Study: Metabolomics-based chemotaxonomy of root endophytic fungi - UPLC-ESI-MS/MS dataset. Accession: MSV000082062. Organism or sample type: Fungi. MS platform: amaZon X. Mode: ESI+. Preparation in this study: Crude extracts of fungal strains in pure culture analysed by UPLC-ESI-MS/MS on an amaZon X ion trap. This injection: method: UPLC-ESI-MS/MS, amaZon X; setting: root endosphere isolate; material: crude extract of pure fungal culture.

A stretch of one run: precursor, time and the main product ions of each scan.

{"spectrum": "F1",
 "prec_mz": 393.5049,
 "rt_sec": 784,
 "data": [[157.029, 3], [165.052, 3], [185.124, 3], [209.015, 4], [221.065, 2], [223.087, 4], [227.098, 12], [229.110, 4], [239.085, 5], [241.120, 5], [249.144, 13], [251.070, 6], [266.164, 2], [267.073, 31], [268.118, 6], [269.120, 6], [277.112, 3], [280.039, 6], [281.046, 3], [291.089, 11], [293.063, 2], [295.121, 4], [297.206, 2], [305.102, 8], [309.218, 8], [310.084, 4], [311.103, 3], [322.138, 3], [323.179, 17], [324.202, 3], [333.207, 3], [335.081, 5], [347.129, 2], [374.151, 2], [375.218, 100], [376.230, 20]]}

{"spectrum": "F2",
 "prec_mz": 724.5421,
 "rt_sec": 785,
 "data": [[397.297, 7], [399.072, 7], [400.112, 6], [412.201, 6], [496.201, 6], [499.209, 6], [523.323, 10], [541.293, 7], [550.288, 11], [553.356, 9], [577.394, 7], [578.105, 8], [579.176, 9], [587.161, 7], [588.243, 7], [602.410, 7], [605.314, 12], [606.361, 7], [623.253, 6], [624.273, 8], [625.199, 11], [627.263, 6], [639.231, 8], [650.432, 6], [657.307, 21], [658.407, 6], [670.383, 100], [671.383, 41], [677.145, 9], [688.283, 16], [689.399, 16], [705.245, 6], [706.297, 17], [706.581, 6], [707.155, 6], [707.331, 8]]}

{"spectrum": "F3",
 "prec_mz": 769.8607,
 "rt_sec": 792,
 "data": [[227.050, 11], [234.970, 12], [257.055, 14], [266.989, 11], [279.056, 33], [280.974, 16], [281.151, 12], [283.060, 14], [295.026, 58], [296.006, 21], [297.043, 32], [307.006, 20], [309.089, 100], [310.064, 32], [311.102, 58], [322.995, 22], [325.117, 100], [326.042, 24], [327.087, 37], [329.073, 14], [339.096, 14], [391.150, 29], [393.210, 11], [409.327, 15], [411.114, 78], [411.918, 19], [412.193, 26], [413.224, 21], [433.044, 13], [453.741, 18], [454.519, 12], [454.963, 11], [474.478, 18], [474.786, 15], [476.195, 12], [750.357, 12]]}

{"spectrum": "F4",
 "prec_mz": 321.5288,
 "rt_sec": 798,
 "data": [[107.082, 5], [109.052, 7], [121.096, 7], [123.016, 9], [125.140, 3], [135.051, 6], [137.084, 10], [149.150, 10], [150.947, 3], [161.915, 12], [163.009, 9], [165.058, 4], [177.141, 8], [189.967, 5], [191.132, 11], [193.164, 3], [219.099, 8], [233.185, 2], [245.054, 2], [247.138, 6], [271.968, 4], [278.990, 2], [288.973, 4], [290.060, 62], [291.021, 12], [303.281, 100], [304.242, 10]]}

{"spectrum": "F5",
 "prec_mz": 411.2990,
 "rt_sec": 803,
 "data": [[123.053, 2], [173.015, 5], [174.988, 4], [190.023, 6], [191.005, 19], [193.116, 4], [202.036, 3], [205.096, 2], [214.111, 2], [215.137, 5], [219.116, 2], [225.053, 4], [249.161, 2], [267.103, 6], [269.083, 4], [283.129, 5], [285.120, 3], [286.105, 2], [287.027, 6], [323.190, 3], [324.037, 2], [367.117, 2], [375.141, 2], [391.175, 6], [392.187, 3], [393.230, 100], [394.195, 22], [394.377, 4]]}

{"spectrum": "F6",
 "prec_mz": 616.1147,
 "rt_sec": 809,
 "data": [[176.931, 18], [177.928, 28], [207.920, 94], [279.050, 13], [292.030, 77], [303.184, 44], [306.989, 22], [335.992, 100], [360.107, 13], [378.108, 32], [416.272, 14], [424.291, 23], [435.039, 22], [441.086, 19], [442.147, 14], [470.039, 54], [470.190, 17], [488.291, 29], [498.234, 28], [507.178, 13], [517.209, 15], [524.307, 35], [528.052, 13], [528.281, 13], [542.176, 15], [568.999, 14], [569.170, 15], [580.287, 65], [581.423, 22], [584.144, 31], [584.309, 24], [585.170, 12], [597.266, 24], [598.354, 51], [599.437, 17], [605.709, 17]]}

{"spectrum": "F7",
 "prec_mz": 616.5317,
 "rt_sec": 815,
 "data": [[207.892, 44], [233.034, 18], [305.136, 50], [320.091, 42], [335.208, 18], [336.124, 99], [337.096, 20], [355.376, 22], [405.276, 21], [411.243, 18], [414.175, 24], [437.104, 22], [442.020, 20], [444.263, 20], [460.185, 26], [466.525, 19], [469.291, 58], [484.334, 26], [524.168, 26], [529.342, 29], [569.269, 29], [571.258, 20], [572.339, 32], [577.110, 26], [580.300, 24], [582.015, 18], [584.283, 33], [585.234, 27], [586.338, 36], [597.233, 67], [598.254, 100], [598.428, 18], [599.151, 38], [599.562, 19], [600.271, 26], [601.167, 18]]}

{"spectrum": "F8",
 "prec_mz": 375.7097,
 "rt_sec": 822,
 "data": [[157.030, 8], [159.085, 3], [183.053, 2], [193.017, 2], [195.057, 7], [197.095, 3], [198.075, 2], [207.084, 3], [208.124, 3], [209.064, 13], [210.086, 3], [211.130, 7], [219.085, 2], [221.082, 5], [223.086, 24], [224.094, 5], [234.071, 3], [235.080, 10], [236.096, 3], [237.068, 2], [248.074, 3], [249.103, 100], [250.107, 37], [251.106, 75], [252.114, 18], [263.130, 8], [265.151, 3], [277.126, 18], [278.164, 7], [291.183, 10], [292.046, 2], [305.132, 13], [347.163, 2]]}

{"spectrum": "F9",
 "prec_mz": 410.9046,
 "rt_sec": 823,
 "data": [[163.083, 4], [173.071, 4], [191.054, 5], [199.053, 6], [209.128, 8], [215.067, 6], [225.135, 5], [227.072, 16], [229.107, 8], [231.152, 5], [241.113, 6], [253.128, 4], [257.085, 5], [265.108, 6], [267.103, 17], [269.094, 6], [283.101, 12], [285.148, 19], [307.162, 6], [311.249, 6], [321.171, 11], [323.273, 6], [335.158, 5], [339.107, 18], [341.180, 5], [351.224, 4], [363.284, 9], [364.274, 5], [373.238, 32], [374.203, 8], [381.233, 16], [382.262, 5], [383.262, 7], [391.238, 100], [392.243, 38], [393.266, 13]]}

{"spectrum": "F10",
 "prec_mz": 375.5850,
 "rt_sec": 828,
 "data": [[143.025, 3], [157.100, 10], [159.015, 4], [171.133, 3], [180.995, 4], [182.049, 2], [183.114, 2], [193.038, 2], [195.041, 10], [197.009, 4], [198.990, 4], [207.030, 3], [209.005, 12], [211.071, 7], [221.033, 3], [223.092, 24], [224.057, 4], [225.177, 6], [234.044, 8], [235.045, 15], [235.990, 5], [237.092, 3], [248.147, 6], [249.074, 100], [250.093, 29], [251.102, 75], [252.104, 7], [253.007, 4], [263.065, 6], [265.121, 2], [277.046, 15], [278.196, 6], [291.130, 15], [305.141, 7], [319.096, 2], [347.300, 6]]}

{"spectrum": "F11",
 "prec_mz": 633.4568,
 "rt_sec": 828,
 "data": [[318.170, 5], [376.289, 4], [377.420, 2], [499.197, 5], [500.090, 3], [601.169, 100], [602.196, 34], [603.139, 11], [614.461, 3], [615.489, 3], [616.337, 2]]}

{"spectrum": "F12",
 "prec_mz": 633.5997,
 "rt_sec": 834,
 "data": [[314.162, 2], [318.229, 4], [321.174, 3], [334.056, 2], [337.046, 5], [349.225, 3], [352.020, 21], [352.953, 2], [353.881, 2], [358.330, 3], [369.218, 2], [376.233, 18], [377.237, 7], [396.268, 3], [402.204, 2], [417.039, 3], [469.113, 3], [499.185, 11], [500.063, 2], [538.366, 2], [545.178, 3], [553.151, 3], [571.234, 3], [589.375, 2], [596.389, 3], [597.216, 5], [599.403, 3], [600.358, 2], [601.219, 100], [602.187, 32], [603.302, 8], [614.484, 16], [614.979, 3], [615.412, 9], [617.290, 2], [631.519, 4]]}

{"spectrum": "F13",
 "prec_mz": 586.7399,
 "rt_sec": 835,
 "data": [[268.211, 8], [269.151, 12], [270.238, 45], [271.323, 14], [275.153, 10], [298.238, 8], [316.202, 7], [328.275, 39], [329.204, 14], [342.258, 8], [372.082, 6], [408.204, 9], [455.219, 7], [466.421, 6], [471.270, 7], [508.546, 46], [509.488, 24], [511.111, 9], [526.397, 56], [526.636, 6], [527.127, 8], [527.385, 18], [527.567, 7], [541.388, 6], [543.151, 6], [544.935, 6], [549.120, 13], [550.126, 12], [556.416, 6], [558.285, 8], [567.312, 19], [568.444, 100], [568.665, 11], [569.218, 25], [569.495, 22], [570.426, 17]]}

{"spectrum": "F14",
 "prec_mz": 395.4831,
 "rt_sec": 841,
 "data": [[185.093, 4], [199.110, 4], [201.006, 4], [213.100, 4], [223.073, 4], [237.179, 5], [239.093, 3], [241.152, 7], [251.130, 27], [252.160, 7], [253.153, 10], [254.247, 4], [255.147, 3], [265.152, 4], [268.147, 9], [269.157, 41], [270.165, 7], [271.139, 8], [279.163, 4], [283.159, 9], [293.181, 32], [294.189, 8], [295.134, 3], [297.185, 8], [299.127, 3], [307.182, 19], [308.236, 4], [311.178, 88], [312.138, 23], [325.201, 20], [335.212, 6], [337.213, 8], [375.256, 5], [376.215, 3], [377.266, 100], [378.233, 23]]}

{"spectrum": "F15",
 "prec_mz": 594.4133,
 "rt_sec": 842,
 "data": [[184.009, 5], [225.980, 2], [263.280, 5], [266.040, 5], [267.054, 3], [278.177, 6], [279.150, 3], [280.128, 6], [296.072, 100], [297.064, 20], [298.112, 19], [299.216, 4], [314.108, 22], [315.083, 5], [353.022, 3], [363.328, 3], [392.233, 4], [398.188, 3], [428.228, 3], [443.295, 3], [451.313, 4], [458.179, 4], [482.221, 3], [508.297, 5], [509.178, 4], [526.269, 12], [527.323, 4], [528.333, 3], [540.260, 19], [541.298, 15], [558.238, 69], [559.300, 23], [575.336, 4], [576.262, 49], [577.237, 8], [577.393, 3]]}

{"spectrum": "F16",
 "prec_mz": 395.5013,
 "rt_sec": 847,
 "data": [[185.097, 4], [187.210, 3], [197.029, 4], [199.089, 4], [201.053, 4], [209.080, 4], [211.155, 3], [215.090, 4], [227.066, 6], [229.102, 3], [237.059, 4], [237.206, 3], [241.072, 10], [242.114, 3], [251.134, 31], [252.140, 5], [253.148, 12], [265.110, 5], [269.122, 40], [270.099, 11], [271.177, 10], [272.145, 4], [283.151, 7], [293.169, 34], [294.146, 10], [297.166, 7], [307.151, 13], [308.194, 6], [311.148, 100], [312.167, 23], [321.213, 3], [325.147, 13], [335.186, 5], [337.262, 5], [377.245, 83], [378.238, 26]]}

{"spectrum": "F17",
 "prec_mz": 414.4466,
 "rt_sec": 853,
 "data": [[170.059, 6], [196.075, 3], [203.127, 2], [210.104, 4], [214.012, 4], [219.107, 3], [303.198, 4], [386.162, 2], [395.313, 15], [396.227, 100], [397.212, 20]]}

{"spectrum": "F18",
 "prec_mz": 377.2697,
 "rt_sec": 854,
 "data": [[143.035, 4], [155.038, 5], [157.011, 14], [159.090, 20], [171.082, 23], [183.060, 14], [185.036, 6], [195.103, 10], [197.073, 12], [199.023, 7], [201.077, 6], [209.092, 7], [211.075, 9], [213.027, 7], [223.051, 9], [225.173, 5], [227.140, 12], [237.098, 13], [241.175, 5], [249.066, 14], [251.120, 57], [252.119, 10], [253.111, 26], [254.129, 4], [265.142, 6], [269.182, 12], [279.112, 12], [283.156, 11], [293.129, 100], [294.153, 22], [297.133, 15], [307.183, 27], [308.222, 5], [311.155, 6], [335.143, 4], [349.203, 7]]}

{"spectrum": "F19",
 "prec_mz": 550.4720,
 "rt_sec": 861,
 "data": [[159.084, 6], [264.257, 8], [267.111, 7], [293.903, 7], [294.216, 100], [295.148, 20], [296.191, 18], [298.253, 6], [300.165, 16], [311.151, 5], [312.297, 7], [312.867, 7], [322.091, 5], [377.249, 7], [406.184, 7], [422.240, 11], [449.147, 8], [463.010, 5], [491.366, 13], [492.226, 10], [492.369, 7], [495.154, 9], [505.243, 5], [509.925, 12], [513.383, 8], [514.418, 5], [514.672, 5], [518.230, 5], [518.532, 7], [521.869, 6], [524.338, 5], [527.816, 10], [531.262, 10], [532.392, 31], [533.388, 24], [534.231, 13]]}

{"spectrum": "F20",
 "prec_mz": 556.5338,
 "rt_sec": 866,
 "data": [[235.184, 2], [270.219, 7], [273.057, 18], [274.016, 3], [283.194, 4], [298.177, 4], [311.260, 100], [312.260, 21], [313.203, 3], [475.221, 5], [497.309, 2], [500.241, 5], [511.243, 4], [512.313, 2], [537.208, 2], [538.327, 3], [539.275, 3]]}

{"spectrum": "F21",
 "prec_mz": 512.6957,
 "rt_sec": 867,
 "data": [[219.009, 6], [226.997, 4], [256.243, 100], [257.218, 33], [282.221, 11], [283.186, 14], [284.218, 6], [285.127, 4], [295.126, 7], [300.192, 18], [301.267, 8], [311.216, 6], [327.049, 8], [327.234, 7], [353.198, 5], [355.168, 4], [361.205, 4], [370.820, 5], [371.240, 7], [411.086, 5], [413.240, 8], [449.738, 7], [455.244, 6], [456.218, 4], [469.200, 5], [475.995, 6], [476.147, 5], [477.142, 7], [479.183, 8], [480.246, 5], [481.186, 4], [493.316, 9], [494.347, 10], [494.539, 4], [495.314, 17], [496.356, 5]]}

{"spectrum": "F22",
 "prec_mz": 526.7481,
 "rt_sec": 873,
 "data": [[270.219, 100], [271.243, 17], [282.220, 7], [283.202, 3], [300.177, 15], [301.221, 4], [508.526, 7]]}

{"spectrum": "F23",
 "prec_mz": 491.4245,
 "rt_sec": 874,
 "data": [[209.076, 4], [220.895, 5], [233.106, 5], [237.169, 5], [263.054, 4], [305.007, 8], [320.147, 5], [323.210, 5], [347.080, 9], [361.189, 4], [374.782, 4], [375.023, 4], [377.147, 29], [378.164, 38], [379.187, 100], [380.216, 18], [391.188, 4], [423.084, 6], [431.035, 10], [432.203, 8], [433.129, 18], [434.183, 85], [435.199, 21], [444.102, 5], [444.743, 5], [445.091, 5], [447.153, 4], [455.295, 4], [471.834, 5], [472.317, 6], [473.093, 9], [473.358, 11], [474.345, 7], [481.302, 5], [487.866, 4], [489.371, 4]]}

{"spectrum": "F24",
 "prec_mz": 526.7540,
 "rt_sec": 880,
 "data": [[265.053, 2], [270.237, 100], [271.241, 13], [282.214, 5], [300.244, 20], [301.244, 3], [309.080, 3], [327.132, 4], [481.260, 2], [508.410, 8], [509.344, 4]]}

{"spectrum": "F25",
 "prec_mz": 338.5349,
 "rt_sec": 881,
 "data": [[111.101, 6], [121.128, 14], [123.113, 13], [135.126, 9], [137.080, 9], [149.073, 14], [151.081, 7], [156.120, 4], [163.079, 15], [165.167, 5], [177.171, 9], [185.007, 9], [191.083, 8], [193.074, 6], [195.095, 4], [197.071, 7], [205.131, 7], [211.072, 5], [212.172, 5], [219.121, 4], [223.140, 9], [226.090, 7], [233.156, 6], [238.936, 6], [240.109, 14], [254.229, 4], [256.231, 5], [263.029, 4], [268.203, 7], [282.230, 5], [303.249, 94], [304.093, 5], [305.165, 48], [306.148, 9], [321.239, 100], [322.207, 5]]}

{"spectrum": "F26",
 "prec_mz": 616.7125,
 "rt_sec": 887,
 "data": [[252.151, 3], [265.076, 4], [276.084, 3], [282.187, 9], [282.311, 2], [283.151, 5], [284.163, 2], [300.165, 25], [301.307, 6], [302.186, 3], [309.266, 3], [318.366, 3], [321.226, 3], [335.108, 10], [336.083, 18], [341.148, 3], [342.329, 5], [356.142, 5], [357.900, 3], [360.250, 100], [361.191, 13], [361.360, 6], [369.116, 2], [436.519, 3], [465.278, 3], [473.293, 3], [489.442, 3], [520.768, 4], [521.203, 4], [521.679, 3], [529.791, 4], [530.212, 5], [557.271, 11], [569.057, 3], [590.272, 3], [598.522, 15]]}

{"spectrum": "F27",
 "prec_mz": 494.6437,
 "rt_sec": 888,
 "data": [[162.022, 17], [191.866, 17], [211.076, 23], [269.084, 16], [270.295, 100], [271.279, 30], [283.065, 31], [288.111, 23], [342.116, 27], [351.155, 21], [369.321, 20], [370.176, 28], [371.162, 21], [381.266, 29], [382.259, 17], [393.250, 30], [394.327, 20], [395.360, 16], [396.301, 16], [424.194, 30], [425.246, 18], [432.246, 29], [433.220, 17], [437.854, 21], [447.159, 36], [449.236, 28], [450.226, 28], [451.142, 25], [455.192, 16], [459.318, 18], [463.366, 18], [468.266, 20], [475.309, 17], [476.227, 45], [477.403, 39], [478.342, 25]]}

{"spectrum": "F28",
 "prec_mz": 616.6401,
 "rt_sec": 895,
 "data": [[282.220, 19], [299.141, 13], [300.159, 29], [309.275, 12], [327.261, 9], [335.117, 21], [336.083, 10], [337.318, 11], [357.945, 15], [360.293, 100], [361.186, 22], [365.088, 9], [397.239, 12], [405.130, 11], [415.217, 13], [445.201, 29], [446.203, 9], [446.665, 9], [543.258, 10], [549.176, 10], [557.220, 9], [557.499, 14], [559.287, 10], [569.263, 11], [574.263, 10], [580.408, 13], [583.286, 13], [585.282, 9], [596.347, 16], [597.365, 24], [598.106, 17], [598.395, 27], [599.345, 62], [611.317, 12], [611.781, 18], [614.569, 12]]}

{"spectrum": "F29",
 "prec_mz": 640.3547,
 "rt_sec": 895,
 "data": [[177.031, 3], [231.012, 3], [233.085, 2], [283.180, 8], [293.001, 2], [298.053, 2], [310.269, 3], [331.241, 3], [341.248, 11], [371.175, 11], [382.142, 2], [384.294, 2], [385.207, 3], [386.007, 2], [389.209, 2], [429.243, 5], [448.366, 3], [467.186, 2], [540.402, 2], [544.397, 2], [554.366, 2], [554.805, 2], [578.273, 2], [601.222, 2], [605.384, 3], [623.379, 100], [624.335, 27], [629.039, 5], [629.523, 4]]}

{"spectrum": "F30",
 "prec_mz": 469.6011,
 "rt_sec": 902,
 "data": [[174.991, 8], [191.022, 12], [217.018, 15], [269.022, 16], [270.206, 100], [271.170, 22], [275.180, 11], [291.230, 19], [304.960, 18], [318.084, 9], [329.084, 6], [331.034, 27], [339.174, 60], [357.022, 13], [358.152, 23], [359.053, 8], [368.407, 28], [375.108, 9], [382.209, 9], [390.334, 19], [405.120, 12], [406.928, 12], [409.022, 8], [410.147, 7], [411.170, 10], [421.678, 9], [423.272, 12], [426.397, 7], [427.273, 13], [432.240, 7], [434.209, 11], [450.433, 35], [451.199, 27], [451.471, 13], [452.334, 6], [458.677, 10]]}

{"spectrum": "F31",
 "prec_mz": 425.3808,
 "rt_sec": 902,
 "data": [[144.917, 11], [151.082, 9], [185.063, 8], [187.973, 12], [213.026, 8], [215.163, 34], [216.053, 8], [227.102, 9], [229.037, 12], [239.003, 11], [243.123, 20], [262.991, 9], [281.161, 9], [282.184, 16], [285.144, 9], [306.366, 13], [309.277, 18], [310.147, 11], [325.221, 10], [326.226, 9], [335.234, 10], [339.179, 36], [340.163, 23], [349.270, 8], [353.167, 16], [369.128, 10], [380.304, 10], [383.175, 9], [391.198, 12], [397.186, 17], [405.330, 100], [406.246, 34], [407.057, 20], [407.381, 14], [408.206, 15], [409.315, 21]]}

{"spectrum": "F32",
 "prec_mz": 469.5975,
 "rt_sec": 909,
 "data": [[174.969, 24], [178.032, 22], [212.120, 19], [225.991, 20], [239.112, 20], [255.068, 27], [270.224, 100], [283.062, 72], [284.107, 35], [312.124, 22], [329.186, 31], [355.080, 25], [356.057, 25], [365.188, 44], [368.298, 47], [382.117, 21], [393.225, 29], [395.233, 51], [397.046, 22], [397.256, 22], [401.212, 77], [402.279, 25], [413.144, 33], [424.394, 41], [425.273, 36], [435.234, 19], [436.264, 35], [437.274, 21], [439.242, 20], [450.253, 52], [451.091, 50], [451.345, 54], [452.142, 41], [452.444, 25], [453.266, 39], [467.236, 57]]}

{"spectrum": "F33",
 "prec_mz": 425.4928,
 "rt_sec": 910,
 "data": [[153.978, 14], [168.019, 9], [191.098, 26], [215.053, 13], [231.198, 19], [239.022, 23], [244.966, 8], [245.128, 9], [251.110, 11], [267.122, 19], [283.109, 16], [284.206, 8], [285.065, 14], [297.097, 17], [298.950, 11], [302.078, 10], [307.072, 9], [321.772, 10], [328.132, 8], [337.263, 11], [339.145, 28], [365.162, 23], [367.224, 63], [368.281, 8], [369.135, 11], [378.242, 9], [382.149, 15], [382.318, 8], [389.262, 12], [393.370, 13], [396.236, 10], [405.220, 35], [406.274, 56], [406.861, 15], [407.264, 100], [408.191, 19]]}

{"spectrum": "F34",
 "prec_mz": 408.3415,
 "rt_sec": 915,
 "data": [[170.016, 3], [198.038, 3], [225.080, 4], [226.112, 24], [227.129, 5], [240.126, 21], [241.067, 6], [242.109, 6], [255.113, 3], [268.083, 26], [269.168, 7], [282.037, 5], [283.153, 6], [294.126, 7], [308.158, 12], [309.158, 3], [310.179, 4], [312.214, 3], [322.228, 10], [323.237, 4], [336.302, 4], [338.263, 5], [350.202, 98], [351.217, 23], [352.248, 7], [364.244, 31], [365.259, 10], [366.292, 100], [367.262, 30], [368.225, 3], [380.211, 31], [381.143, 6], [381.309, 4], [390.256, 31], [391.237, 10], [392.204, 3]]}

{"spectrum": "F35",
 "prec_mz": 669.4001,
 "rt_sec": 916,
 "data": [[209.017, 43], [329.108, 57], [333.141, 92], [341.209, 30], [373.866, 43], [389.202, 31], [390.181, 36], [413.303, 35], [425.247, 35], [427.204, 30], [429.191, 29], [439.272, 40], [461.397, 35], [491.209, 33], [493.271, 42], [495.324, 32], [497.178, 59], [573.803, 49], [582.287, 54], [583.743, 59], [613.462, 29], [621.419, 48], [622.420, 50], [623.448, 83], [627.272, 35], [631.241, 29], [644.881, 34], [647.826, 66], [650.293, 35], [651.341, 38], [652.492, 36], [658.840, 100]]}

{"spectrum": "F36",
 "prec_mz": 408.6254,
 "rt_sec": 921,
 "data": [[128.047, 9], [188.069, 10], [195.048, 9], [201.065, 9], [213.103, 11], [226.036, 26], [227.062, 15], [237.077, 8], [240.090, 23], [241.108, 13], [242.127, 9], [255.057, 19], [265.126, 15], [268.070, 16], [269.087, 16], [281.030, 10], [282.131, 10], [283.132, 41], [303.074, 8], [308.157, 13], [310.329, 8], [336.161, 13], [350.228, 100], [351.253, 29], [364.316, 23], [365.223, 21], [366.242, 74], [367.190, 8], [377.274, 11], [379.170, 9], [380.218, 42], [381.269, 9], [389.183, 21], [390.256, 47], [391.219, 81], [392.060, 11]]}

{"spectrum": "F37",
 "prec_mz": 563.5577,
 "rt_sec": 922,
 "data": [[178.928, 2], [220.999, 5], [253.959, 2], [255.109, 2], [293.168, 2], [338.037, 8], [346.210, 2], [387.178, 3], [391.173, 16], [392.187, 5], [405.264, 11], [419.244, 2], [430.359, 2], [433.217, 8], [447.282, 2], [449.216, 100], [450.236, 35], [451.224, 22], [452.199, 6], [467.334, 2], [491.140, 3], [498.866, 3], [517.396, 2], [544.179, 3], [545.320, 22], [546.333, 15], [547.268, 10]]}

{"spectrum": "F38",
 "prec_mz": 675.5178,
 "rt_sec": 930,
 "data": [[335.126, 31], [336.156, 37], [337.018, 30], [361.072, 19], [375.276, 26], [389.145, 18], [392.222, 20], [393.150, 21], [419.203, 26], [489.196, 23], [503.266, 21], [504.270, 20], [533.312, 39], [541.280, 44], [543.296, 90], [544.355, 100], [556.302, 20], [560.280, 26], [561.325, 85], [585.349, 49], [601.209, 18], [602.301, 21], [613.388, 32], [614.409, 27], [617.438, 30], [629.200, 20], [639.388, 20], [642.286, 20], [655.446, 83], [656.426, 91], [657.416, 43], [658.279, 19], [658.529, 30], [669.362, 70], [669.863, 48], [673.547, 34]]}

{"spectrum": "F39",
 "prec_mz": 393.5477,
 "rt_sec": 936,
 "data": [[155.028, 2], [171.020, 3], [173.095, 3], [183.051, 2], [185.071, 3], [199.118, 9], [211.136, 11], [213.098, 4], [215.054, 3], [225.031, 3], [227.044, 4], [235.133, 3], [241.174, 3], [249.120, 4], [251.108, 8], [253.111, 3], [265.220, 3], [267.133, 20], [268.137, 100], [269.112, 39], [270.143, 5], [281.100, 2], [283.148, 2], [297.192, 3], [309.146, 5], [310.145, 2], [323.213, 4], [335.207, 13], [336.200, 2], [375.205, 6], [376.269, 3]]}

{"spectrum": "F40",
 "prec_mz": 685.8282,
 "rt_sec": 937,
 "data": [[228.985, 9], [233.872, 9], [238.991, 25], [295.239, 4], [299.147, 21], [341.022, 15], [355.053, 5], [359.959, 12], [368.709, 8], [383.022, 10], [383.928, 6], [405.134, 43], [428.897, 7], [444.240, 7], [465.303, 8], [494.303, 10], [515.287, 100], [552.176, 36], [552.680, 12], [567.054, 8], [576.022, 8], [590.209, 10], [606.959, 6], [615.957, 17], [619.085, 8], [620.148, 16], [621.334, 10], [629.460, 8], [630.272, 9], [636.241, 11], [638.709, 22], [639.366, 7], [660.929, 18], [667.429, 4], [681.866, 11], [683.478, 16]]}
